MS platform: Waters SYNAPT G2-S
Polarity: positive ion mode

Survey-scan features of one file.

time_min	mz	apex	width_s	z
14.50	1100.346	4.7e3	18	-
14.50	840.207	4.2e3	22	-
14.50	952.435	3.9e3	15	-
14.50	941.698	3.5e3	39	-
14.50	955.103	3.3e3	13	-
14.50	955.301	2.7e3	10	-
14.54	793.640	5.6e3	20	-
14.54	953.098	4.4e3	18	-
14.54	752.134	4.4e3	18	-
14.54	894.408	3.7e3	18	-
14.54	715.475	2.0e3	21	-
14.54	844.025	1.9e3	18	-
14.54	859.589	1.9e3	25	-
14.58	893.845	1.5e4	18	-
14.58	794.916	6.1e3	20	-
14.58	841.147	5.7e3	20	-
14.58	894.346	4.8e3	22	-
14.58	794.526	4.7e3	20	3
14.58	793.861	4.6e3	18	-
14.58	752.869	4.5e3	15	-
14.58	840.558	4.5e3	18	-
14.58	840.679	3.5e3	15	-
14.58	549.998	3.4e3	13	-
14.58	894.971	3.2e3	17	-
14.58	894.655	2.8e3	15	-
14.58	752.027	2.7e3	20	-
14.58	843.731	2.3e3	15	-
14.65	841.443	1.5e4	22	-
14.65	841.501	1.3e4	22	-
14.65	794.809	1.3e4	18	-
14.65	794.696	1.2e4	20	1
14.65	841.326	1.2e4	22	-
14.65	752.975	1.1e4	11	-
14.65	794.586	1.1e4	18	-
14.65	794.750	1.0e4	20	-
14.65	794.640	1.0e4	18	-
14.65	841.618	8.3e3	24	-
14.65	753.027	7.2e3	13	-
14.65	752.923	7.0e3	11	-
14.65	841.207	6.7e3	22	-
14.65	793.752	6.5e3	22	-
14.65	753.082	5.5e3	15	-
14.65	793.696	5.4e3	18	-
14.65	840.499	5.3e3	22	-
14.65	751.975	5.1e3	20	-
14.65	794.475	5.1e3	20	2
14.65	752.081	5.0e3	15	-
14.65	751.870	4.5e3	11	-
14.65	793.808	4.5e3	18	-
14.65	751.923	4.1e3	15	-
14.65	793.586	4.0e3	22	3
14.65	840.149	3.4e3	18	-
14.65	752.711	3.4e3	15	-
14.65	893.534	3.2e3	18	-
14.65	843.561	2.7e3	23	-
14.65	840.622	2.7e3	15	-
14.68	752.766	5.0e3	20	-
14.68	841.400	4.8e3	10	3
14.68	794.086	3.2e3	20	-
14.72	843.145	2.5e3	20	-
